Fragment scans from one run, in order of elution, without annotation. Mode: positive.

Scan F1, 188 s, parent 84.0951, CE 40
strong (>30%): 72.0282 63.0230
medium (5-30%): 56.0502
weak (<5%): 81.0338 56.9652 56.0583 53.0028

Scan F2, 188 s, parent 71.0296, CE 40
strong (>30%): 71.0295 62.0242 55.0547
medium (5-30%): 62.5248 57.0579 53.0027
weak (<5%): 63.0227

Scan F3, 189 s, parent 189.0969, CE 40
strong (>30%): 147.0483 105.0034 86.9930 68.9826
medium (5-30%): 165.0596 148.0517 123.0131 106.0048 87.9940
weak (<5%): 129.0403 119.0687 101.0421 69.9839

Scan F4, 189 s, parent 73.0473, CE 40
strong (>30%): 73.0472 71.0296 62.0243
medium (5-30%): 71.5301 61.0110 55.0548
weak (<5%): 62.5248 56.0501

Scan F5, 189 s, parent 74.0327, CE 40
strong (>30%): 71.0296 62.0243
medium (5-30%): 72.0282 71.5303 62.5250 56.0501
weak (<5%): 63.0233 57.0341

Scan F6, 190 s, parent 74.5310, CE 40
strong (>30%): 72.0283 71.5302 63.0230 62.5248 57.0342
medium (5-30%): 71.0295 62.0247 58.0293 56.9652 56.0500

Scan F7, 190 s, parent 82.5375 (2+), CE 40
strong (>30%): 71.0295 62.0243
medium (5-30%): 100.0245 72.0282 71.5302 63.0230 62.5250 55.0548
weak (<5%): 80.0349

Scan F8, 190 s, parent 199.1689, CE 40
strong (>30%): 154.0416
medium (5-30%): 119.0730 118.0652

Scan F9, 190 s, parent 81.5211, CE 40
strong (>30%): 71.0295 62.0243
medium (5-30%): 79.0546

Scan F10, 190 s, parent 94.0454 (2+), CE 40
strong (>30%): 71.0296 62.0243
medium (5-30%): 100.0246 82.0141 72.0282 71.5302 63.0229 62.5250
weak (<5%): 80.0348

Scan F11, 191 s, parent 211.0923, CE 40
strong (>30%): 194.1172 147.0497 128.0189 110.0092 105.0038 86.9928 70.0656 68.9826
medium (5-30%): 170.0673 148.0495

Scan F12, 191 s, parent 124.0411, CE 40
strong (>30%): 124.0397 107.0795 106.0729 102.0225 101.0257 84.0119
medium (5-30%): 105.0667 101.0098 98.1017 97.0947 83.0150 81.0537 80.0506 69.0350

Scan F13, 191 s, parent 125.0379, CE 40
strong (>30%): 84.9601
medium (5-30%): 121.0664 108.0850 108.0436 107.0795 106.0726 105.0666 102.0217 98.1014 97.0940 84.0114

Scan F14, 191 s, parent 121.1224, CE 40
strong (>30%): 107.0738 105.0697 104.0580 103.0544 93.0707 65.0393

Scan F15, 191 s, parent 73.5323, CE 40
strong (>30%): 71.0295 62.0243
medium (5-30%): 72.0285 71.5304 62.5247 61.0108 56.0500 55.0547
weak (<5%): 63.0231 62.9904 57.0339 56.0580

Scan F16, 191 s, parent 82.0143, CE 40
strong (>30%): 71.0295 62.0243
medium (5-30%): 82.0141 55.0548
weak (<5%): 80.0348

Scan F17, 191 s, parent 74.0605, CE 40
strong (>30%): 74.0604 71.0295
medium (5-30%): 72.0280 71.5303 62.0243
weak (<5%): 63.0230 62.5251 57.0340 56.0501

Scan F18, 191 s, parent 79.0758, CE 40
strong (>30%): 63.9984 53.0391
medium (5-30%): 77.0393 65.4542 61.0110 60.9871 59.7360 56.9653 53.0029 51.0235

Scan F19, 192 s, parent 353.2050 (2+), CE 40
strong (>30%): 353.2054 336.2266 166.0851 120.0808 86.0969
medium (5-30%): 330.2031 224.1284 223.1095 127.0870 115.0867 114.0915 110.0599 70.0656 69.0706

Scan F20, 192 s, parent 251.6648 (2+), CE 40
strong (>30%): 389.2366 208.9543 152.0468 129.1019 120.0567 86.0969 84.0812
medium (5-30%): 210.9513 209.9550 197.1628 163.0767 148.0610 120.0803 98.9843

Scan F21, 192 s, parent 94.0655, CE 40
strong (>30%): 71.0295 62.0243
medium (5-30%): 94.0654 82.0141 72.0281 63.0229
weak (<5%): 80.0347

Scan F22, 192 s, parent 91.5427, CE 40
strong (>30%): 73.0473
medium (5-30%): 82.0139 72.9377 71.0296 66.0221 65.0393 62.0240 56.9650
weak (<5%): 80.0356

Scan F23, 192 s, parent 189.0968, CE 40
strong (>30%): 147.0489 105.0033 86.9930 68.9826
medium (5-30%): 173.0623 165.0613 123.0139 106.0043 101.0422 87.9941 86.0967 69.9833 69.0707 58.9954

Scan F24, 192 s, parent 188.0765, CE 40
strong (>30%): 147.0493 146.0596 105.0034 86.9930 68.9826
medium (5-30%): 170.0604 165.0609 144.0802 143.0725 128.0188 123.0139 118.0650
weak (<5%): 129.0398 110.0091

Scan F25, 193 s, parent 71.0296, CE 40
strong (>30%): 71.0295 62.0243 55.0548
medium (5-30%): 63.0229 62.5251 57.0580
weak (<5%): 63.8328 55.0178 53.9290 53.0028

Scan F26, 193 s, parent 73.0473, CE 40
strong (>30%): 73.0473 71.0296 62.0243
medium (5-30%): 71.5304 61.0110 55.0547
weak (<5%): 62.5250 56.0500

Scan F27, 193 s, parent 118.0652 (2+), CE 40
strong (>30%): 118.0650 91.0545
medium (5-30%): 213.6638 72.0812 59.0737 58.0657
weak (<5%): 213.7036 95.0497 73.0848 58.9534 55.0545

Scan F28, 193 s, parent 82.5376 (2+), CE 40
strong (>30%): 71.0295 62.0243
medium (5-30%): 100.0245 72.0282 71.5301 63.0230 62.5250 55.0548
weak (<5%): 80.0349

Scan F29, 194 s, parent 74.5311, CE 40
strong (>30%): 72.0283 71.5303 62.5254 57.0341
medium (5-30%): 71.0298 63.0231 58.0294 56.9655 56.0499

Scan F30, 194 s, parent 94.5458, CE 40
strong (>30%): 71.0295 62.0243
medium (5-30%): 82.0141 72.0282 63.0229
weak (<5%): 80.0348

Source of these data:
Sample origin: Homo sapiens
Acquired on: Thermo Orbitrap Exploris 120
Method: positive ion mode, C18
Material: whole blood
Run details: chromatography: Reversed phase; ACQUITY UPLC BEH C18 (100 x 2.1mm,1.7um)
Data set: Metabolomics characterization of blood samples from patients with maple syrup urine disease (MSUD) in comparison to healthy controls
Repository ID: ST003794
